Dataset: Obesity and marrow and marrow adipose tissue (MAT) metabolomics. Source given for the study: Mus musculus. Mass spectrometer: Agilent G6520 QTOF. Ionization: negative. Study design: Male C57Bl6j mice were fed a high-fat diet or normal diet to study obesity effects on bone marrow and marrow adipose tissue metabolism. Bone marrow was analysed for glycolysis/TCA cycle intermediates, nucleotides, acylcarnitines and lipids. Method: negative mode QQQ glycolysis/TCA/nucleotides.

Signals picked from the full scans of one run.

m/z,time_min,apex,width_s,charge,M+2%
110.978,4.35,1.0e3,14,-,-
234.923,4.39,1.5e3,145,-,-
312.909,4.40,1.1e3,131,-,-
287.913,4.42,1.1e3,79,-,-
261.062,4.45,9.4e2,10,-,-
217.109,4.48,1.9e3,22,-,-
325.020,4.50,1.3e3,117,-,-
310.903,4.50,1.2e3,174,-,-
268.903,4.50,1.0e3,88,-,-
249.975,4.60,1.4e3,19,-,-
229.109,4.60,8.8e2,23,-,-
325.023,4.63,1.2e3,14,-,-
310.906,4.65,1.1e3,12,-,-
272.887,4.65,8.9e2,8,-,-
336.900,4.68,1.1e3,134,-,-
312.908,4.93,1.1e3,50,-,-
272.883,4.98,8.8e2,18,-,-
279.234,5.08,1.0e3,31,-,-
272.884,5.10,1.1e3,29,-,-
249.115,5.11,9.2e2,8,-,-
115.077,5.15,1.3e3,11,-,-
325.018,5.16,9.9e2,8,-,-
258.922,5.20,1.8e3,358,-,-
268.904,5.21,9.5e2,16,-,-
249.111,5.28,1.0e3,11,-,-
245.105,5.31,1.4e3,14,-,-
234.923,5.31,1.3e3,44,-,-
330.921,5.35,1.1e3,96,-,-
194.904,5.50,8.8e2,6,-,-
272.884,5.79,1.2e3,52,-,-
121.030,5.83,2.1e3,8,-,-
194.905,5.84,1.1e3,28,-,-
197.808,5.86,1.1e3,126,-,-
175.044,5.91,5.6e3,480,-,-
249.976,5.96,1.5e3,85,-,-
234.924,5.96,9.9e2,9,-,-
207.070,6.01,2.9e3,251,1,-
310.905,6.06,9.7e2,16,-,-
249.114,6.29,9.2e2,23,-,-
287.912,6.36,8.8e2,32,-,-
164.836,6.41,9.7e2,21,-,-
261.058,6.44,1.2e3,85,-,-
330.921,6.47,1.0e3,64,-,-
336.899,6.52,1.4e3,49,-,-
136.892,6.52,9.8e2,12,-,-
274.054,6.54,9.2e2,22,-,-
312.907,6.57,1.3e3,82,-,-
325.018,6.62,1.3e3,25,-,-
160.842,6.64,2.1e3,91,-,-
233.925,6.69,1.6e3,235,-,-
325.021,6.69,1.5e3,48,-,-
366.888,6.72,1.1e3,85,-,-
287.910,6.87,9.1e2,6,-,-
233.923,6.92,1.2e3,9,-,-
256.237,7.05,1.8e3,277,-,-
234.923,7.15,1.6e3,117,-,-
310.903,7.25,1.4e3,60,-,-
154.947,7.27,1.1e3,258,-,-
227.202,7.40,9.0e2,108,-,-
272.884,7.47,9.6e2,68,-,-
281.250,7.49,1.7e3,205,-,-
272.887,7.49,1.1e3,8,-,-
268.903,7.54,1.0e3,60,-,-
312.907,7.68,9.7e2,75,-,-
261.057,7.73,9.5e2,95,-,-
287.913,7.82,1.1e3,79,-,-
310.904,7.92,1.2e3,63,-,-
194.908,7.92,9.1e2,30,-,-
234.923,8.05,1.5e3,63,-,-
274.053,8.23,8.9e2,32,-,-
325.021,8.36,2.3e3,60,-,-
136.892,8.50,9.2e2,65,-,-
287.913,8.51,1.1e3,41,-,-
336.902,8.55,9.5e2,9,-,-
227.203,8.58,1.1e3,34,-,-
345.091,8.65,1.1e3,48,-,-
327.015,8.88,1.3e3,10,-,-
227.202,8.91,9.9e2,114,-,-
164.836,8.94,9.1e2,101,-,-
345.090,9.13,1.1e3,11,-,-
234.922,9.21,1.3e3,22,-,-
92.928,9.23,9.2e2,57,-,-
268.903,9.28,9.6e2,24,-,-
258.923,9.56,9.1e2,13,-,-
339.035,9.59,1.4e3,209,-,-
268.802,9.64,1.1e3,66,-,-
258.921,9.79,1.3e3,22,-,-
249.975,9.81,1.8e3,230,-,-
134.895,9.82,2.2e3,447,-,-
274.053,9.82,1.7e3,99,-,-
316.062,9.99,9.6e2,20,-,-
248.044,10.09,1.0e3,84,-,-
345.091,10.24,1.4e3,73,1,-
258.921,10.29,1.0e3,11,-,-
312.907,10.34,8.8e2,61,-,-
274.053,10.47,1.6e3,185,-,-
327.018,10.57,1.5e3,205,-,-
345.094,10.79,1.2e3,10,-,-
248.046,10.87,1.0e3,35,-,-
164.835,10.93,1.0e3,11,-,-
345.091,11.07,1.4e3,159,-,-
329.094,11.18,8.8e2,78,-,-
268.903,11.61,1.4e3,49,-,-
327.020,11.70,1.2e3,10,-,-
325.020,11.73,3.4e3,236,-,-
268.900,11.80,9.8e2,5,-,-
312.907,11.86,1.1e3,38,-,-
488.281,11.86,8.8e2,10,-,-
287.913,11.91,1.4e3,115,-,-
346.877,12.00,1.2e3,85,-,-
461.270,12.09,1.2e3,91,-,-
486.253,12.21,9.4e2,28,-,-
501.266,12.34,8.8e2,51,-,-
312.905,12.48,8.9e2,15,-,-
325.020,12.49,3.0e3,261,-,-
421.226,12.49,1.7e3,8,-,-
621.323,12.49,1.6e3,3,-,-
585.345,12.49,1.3e3,8,-,-
370.870,12.59,8.8e2,64,-,-
327.018,12.84,1.7e3,88,-,-
339.033,12.92,1.2e3,27,-,-
488.281,12.92,9.1e2,22,-,-
258.920,13.04,1.1e3,8,-,-
402.997,13.07,8.8e2,31,-,-
312.903,13.09,9.3e2,10,-,-
136.891,13.16,9.1e2,7,-,-
515.283,13.17,8.8e2,29,-,-
370.867,13.22,1.1e3,6,-,-
227.202,13.27,8.9e2,20,-,-
256.235,13.31,1.3e3,11,-,-
421.228,13.34,1.7e3,9,-,-
311.170,13.34,1.4e3,6,-,-
339.035,13.36,1.1e3,52,-,-
720.062,13.47,3.8e3,12,1,38
194.906,13.47,1.1e3,71,-,-
540.055,13.49,3.6e4,12,1,5
562.036,13.50,1.2e3,12,-,-
248.974,13.62,7.1e4,750,-,-
270.900,13.62,9.4e2,22,-,-
287.915,13.67,1.5e3,6,-,-
274.051,13.67,9.3e2,19,-,-
256.237,13.70,1.6e3,88,-,-
325.188,13.70,1.4e3,8,-,-
421.227,13.70,1.4e3,8,-,-
281.249,13.75,1.7e3,295,-,-
339.037,13.77,1.2e3,14,-,-
279.234,13.77,9.5e2,40,-,-
272.887,13.79,9.2e2,47,-,-
274.053,13.80,1.0e3,137,-,-
194.906,13.84,1.1e3,67,-,-
421.228,13.87,1.4e3,10,-,-
311.171,13.87,1.0e3,7,-,-
515.284,13.89,1.0e3,29,-,-
325.185,13.92,1.4e3,8,-,-
327.017,13.94,1.4e3,87,-,-
503.282,14.32,9.7e2,8,-,-
339.037,14.37,1.0e3,9,-,-
174.955,14.38,1.2e3,110,-,-
234.923,14.45,3.2e3,320,-,-
339.033,14.48,1.1e3,7,-,-
529.292,14.57,8.8e2,67,-,-
268.902,14.63,1.5e3,170,-,-
327.019,14.63,1.1e3,9,-,-
270.900,14.63,8.8e2,23,-,-
339.038,14.66,1.1e3,10,-,-
488.282,14.75,1.2e3,109,-,-
327.022,14.75,1.1e3,7,-,-
345.096,14.80,8.9e2,15,-,-
249.975,14.81,2.6e3,445,-,-
513.299,14.88,9.4e2,29,-,-
194.907,14.91,1.1e3,40,-,-
339.034,14.91,9.3e2,26,-,-
289.911,15.06,9.9e2,23,-,-
197.808,15.16,2.6e3,295,-,-
396.867,15.16,1.1e3,55,-,-
281.249,15.20,1.5e3,123,-,-
306.077,15.20,1.5e3,67,-,-
433.297,15.28,9.3e2,20,-,-
288.910,15.29,5.4e3,347,-,-
366.888,15.29,1.8e3,128,-,-
346.877,15.33,1.6e3,234,-,-
370.871,15.33,1.6e3,66,-,-
287.911,15.36,1.7e3,10,-,-
164.836,15.36,1.5e3,289,-,-
501.266,15.41,1.1e3,233,-,-
195.811,15.46,2.3e3,249,-,-
311.905,15.46,1.0e3,72,-,-
256.235,15.46,9.0e2,19,-,-
348.874,15.48,1.0e3,136,-,-
284.268,15.49,1.1e3,87,-,-
173.958,15.51,8.9e2,32,-,-
345.090,15.51,8.8e2,50,-,-
256.238,15.53,1.2e3,58,-,-
433.296,15.54,1.2e3,37,-,-
199.805,15.59,1.5e3,224,-,-
462.270,15.59,9.8e2,42,-,-
339.036,15.61,1.1e3,62,-,-
289.908,15.63,9.4e2,17,-,-
162.839,15.64,3.8e3,396,-,-
312.906,15.71,1.5e3,169,-,-
294.891,15.73,9.3e2,62,-,-
160.842,15.74,4.2e3,386,-,-
287.912,15.74,2.1e3,288,-,-
293.891,15.74,9.6e2,31,-,-
366.888,15.83,1.8e3,60,-,-
515.284,15.84,1.0e3,123,-,-
309.102,15.89,2.4e3,44,-,-
289.910,15.91,9.6e2,56,-,-
306.075,15.91,8.9e2,40,-,-
463.268,15.97,1.4e3,174,-,-
488.285,15.99,1.4e3,37,-,-
433.294,16.01,1.0e3,12,-,-
513.298,16.01,1.0e3,56,-,-
268.902,16.02,1.7e3,120,-,-
325.171,16.16,1.0e3,9,-,-
470.257,16.19,1.1e3,358,-,-
513.296,16.26,1.1e3,12,-,-
293.892,16.26,9.2e2,58,-,-
444.242,16.34,1.1e3,124,-,-
462.271,16.34,1.1e3,38,-,-
339.036,16.36,9.8e2,7,-,-
238.979,16.37,1.0e3,31,-,-
311.903,16.41,8.9e2,14,-,-
529.291,16.42,9.1e2,34,-,-
194.906,16.44,1.2e3,63,-,-
488.281,16.56,9.7e2,8,-,-
315.042,16.74,2.0e3,19,-,-
309.103,16.80,9.4e2,39,-,-
444.239,16.85,9.8e2,15,1,-
59.014,16.87,2.1e3,8,-,-
329.031,16.94,1.3e3,19,-,-
188.982,16.94,1.3e3,27,-,-
470.258,16.99,9.2e2,54,-,-
198.957,17.04,1.1e3,13,-,-
313.055,17.07,9.6e2,11,-,-
187.098,17.14,1.2e3,24,-,-
313.055,17.20,1.1e3,27,-,-
194.997,17.23,9.5e2,7,-,-
117.019,17.27,1.6e3,8,-,-
74.024,17.27,9.8e2,8,-,-
115.004,17.28,3.0e3,10,-,-
241.002,17.28,1.1e3,7,-,-
137.028,17.30,2.1e4,9,-,-
133.015,17.30,1.2e4,10,1,-
119.018,17.30,5.8e3,9,-,-
291.091,17.45,9.6e2,12,-,-
325.020,17.48,1.8e3,31,-,-
784.153,17.50,1.3e4,9,1,10
664.119,17.50,2.0e3,10,1,-
444.243,17.50,9.1e2,50,-,-
806.136,17.52,1.1e3,10,-,-
309.102,17.52,9.5e2,70,-,-
313.054,17.63,9.5e2,22,-,-
501.266,17.65,1.0e3,21,-,-
268.901,17.68,1.2e3,30,-,-
287.914,17.72,1.7e3,28,-,-
229.013,17.77,4.2e3,7,-,-
59.014,17.82,1.1e3,14,-,-
171.007,17.85,4.7e3,8,-,-
259.023,17.88,4.8e3,14,-,-
272.885,17.88,9.0e2,8,-,-
265.044,17.90,8.1e3,10,-,-
291.084,17.90,1.9e3,8,-,-
96.966,17.90,1.1e3,11,-,-
252.916,17.91,3.7e3,5,-,-
426.884,17.91,1.1e3,7,-,-
356.990,17.91,1.0e3,6,-,-
408.872,17.91,9.3e2,5,-,-
348.906,17.93,1.9e3,5,-,-
330.898,17.93,1.5e3,5,-,-
289.034,17.95,4.2e3,13,1,-
444.906,17.96,1.0e3,12,-,-
198.956,18.05,1.3e3,24,-,-
462.271,18.06,1.3e3,100,-,-
270.935,18.08,1.1e3,7,-,-
265.045,18.10,1.2e3,4,-,-
470.254,18.15,9.2e2,10,-,-
515.285,18.18,1.0e3,34,-,-
366.894,18.30,2.1e3,16,-,-
325.021,18.30,1.8e3,22,-,-
257.932,18.31,1.0e3,14,-,-
284.269,18.31,8.9e2,35,-,-
503.278,18.33,1.8e3,327,-,-
501.269,18.33,1.1e3,36,1,-
281.250,18.33,1.1e3,27,-,-
59.014,18.36,1.8e3,8,-,-
293.892,18.36,1.0e3,29,-,-
165.020,18.38,1.8e3,11,-,-
419.033,18.38,1.2e3,11,-,-
470.257,18.38,1.1e3,114,-,-
439.055,18.38,9.7e2,10,-,-
361.076,18.40,2.2e4,9,-,-
346.057,18.40,1.3e4,10,1,-
360.074,18.40,2.9e3,8,-,-
121.030,18.40,1.7e3,12,-,-
348.877,18.53,1.1e3,23,-,-
268.901,18.56,1.4e3,137,-,-
462.267,18.56,1.2e3,8,-,-
256.236,18.59,1.0e3,32,-,-
346.877,18.63,1.6e3,148,-,-
59.013,18.68,1.7e3,5,-,-
501.267,18.71,1.1e3,215,-,-
442.869,18.71,9.4e2,34,-,-
290.907,18.71,9.2e2,90,-,-
327.017,18.93,8.9e2,77,-,-
348.874,18.94,9.0e2,31,-,-
59.014,19.01,1.7e3,7,-,-
433.297,19.03,1.7e3,114,-,-
462.271,19.03,1.3e3,63,-,-
59.014,19.11,1.0e3,11,-,-
287.913,19.16,2.1e3,129,-,-
311.906,19.22,1.1e3,119,-,-
293.892,19.27,1.0e3,55,-,-
325.019,19.31,2.0e3,141,-,-
294.890,19.31,9.8e2,39,-,-
530.322,19.31,8.8e2,24,-,-
281.248,19.32,1.0e3,52,-,-
209.933,19.32,9.3e2,8,-,-
444.241,19.34,1.2e3,114,-,-
272.883,19.34,9.2e2,22,-,-
362.051,19.41,8.7e3,9,1,-
194.906,19.46,1.4e3,26,-,-
134.894,19.46,1.2e3,47,-,-
515.286,19.49,9.6e2,85,-,-
59.014,19.49,9.0e2,11,-,-
407.285,19.51,1.0e3,7,-,-
370.872,19.56,1.7e3,12,-,-
487.284,19.62,5.0e3,291,-,-
489.279,19.62,2.6e3,481,1,-
199.805,19.62,1.1e3,40,-,-
348.874,19.69,9.3e2,10,-,-
474.844,19.76,8.8e2,45,-,-
174.952,19.80,1.1e3,7,-,-
473.267,19.80,9.3e2,67,-,-
501.270,19.89,8.9e2,7,-,-
504.298,19.90,1.0e3,103,-,-
311.903,19.94,1.2e3,11,-,-
275.018,20.05,3.7e3,8,-,-
335.904,20.10,1.0e3,47,-,-
365.890,20.15,1.1e3,111,-,-
287.914,20.19,1.9e3,6,-,-
281.250,20.19,1.1e3,106,-,-
294.891,20.19,9.4e2,37,-,-
352.858,20.22,1.2e3,110,1,-
293.892,20.24,1.2e3,57,-,-
620.022,20.34,9.1e3,8,1,7
742.070,20.34,8.9e3,7,1,5
764.052,20.34,1.7e3,8,1,-
207.070,20.34,1.4e3,139,-,-
371.870,20.34,9.1e2,7,-,-
366.890,20.37,1.6e3,11,-,-
407.281,20.37,1.3e3,8,-,-
372.972,20.45,2.7e3,13,1,-
191.020,20.47,2.3e4,10,1,-
116.026,20.47,2.6e3,10,-,-
301.015,20.47,1.5e3,10,-,-
294.995,20.47,1.5e3,14,-,-
377.995,20.47,9.0e2,11,-,-
197.040,20.48,2.2e4,10,-,-
111.009,20.48,2.7e3,11,-,-
378.994,20.50,3.0e3,14,-,-
196.977,20.53,1.3e3,12,-,-
196.979,20.55,9.0e2,9,-,-
474.844,20.60,9.7e2,83,-,-
530.323,20.63,9.1e2,106,-,-
281.247,20.65,9.5e2,7,-,-
337.899,20.70,9.4e2,37,-,-
407.282,20.72,1.2e3,41,-,-
174.955,20.72,1.2e3,126,-,-
314.907,20.72,1.0e3,92,-,-
290.907,20.72,9.8e2,43,-,-
365.891,20.73,1.1e3,163,-,-
59.014,20.80,1.2e3,9,-,-
462.271,20.83,1.3e3,46,-,-
442.870,20.85,9.8e2,19,-,-
338.898,20.95,1.0e3,24,-,-
293.893,20.95,9.9e2,27,-,-
463.268,20.97,1.8e3,338,-,-
247.042,20.97,1.7e3,133,-,-
488.285,20.97,1.6e3,272,-,-
207.070,20.97,1.4e3,49,-,-
198.956,20.98,1.1e3,64,-,-
249.977,21.02,9.8e2,62,-,-
195.811,21.10,8.9e2,10,-,-
346.875,21.11,9.8e2,7,-,-
59.014,21.15,1.3e3,19,-,-
461.270,21.18,4.4e3,397,1,-
462.269,21.18,1.4e3,49,-,-
314.909,21.23,8.7e2,13,-,-
257.930,21.25,1.0e3,26,-,-
166.975,21.31,9.1e2,9,-,-
346.878,21.40,1.2e3,92,-,-
195.811,21.40,9.3e2,43,-,-
311.906,21.43,1.3e3,92,-,-
294.891,21.45,9.6e2,8,-,-
426.023,21.48,6.7e3,10,1,-
488.289,21.51,1.2e3,21,-,-
407.279,21.53,1.1e3,10,-,-
257.926,21.66,9.6e2,45,-,-
337.899,21.71,1.1e3,92,-,-
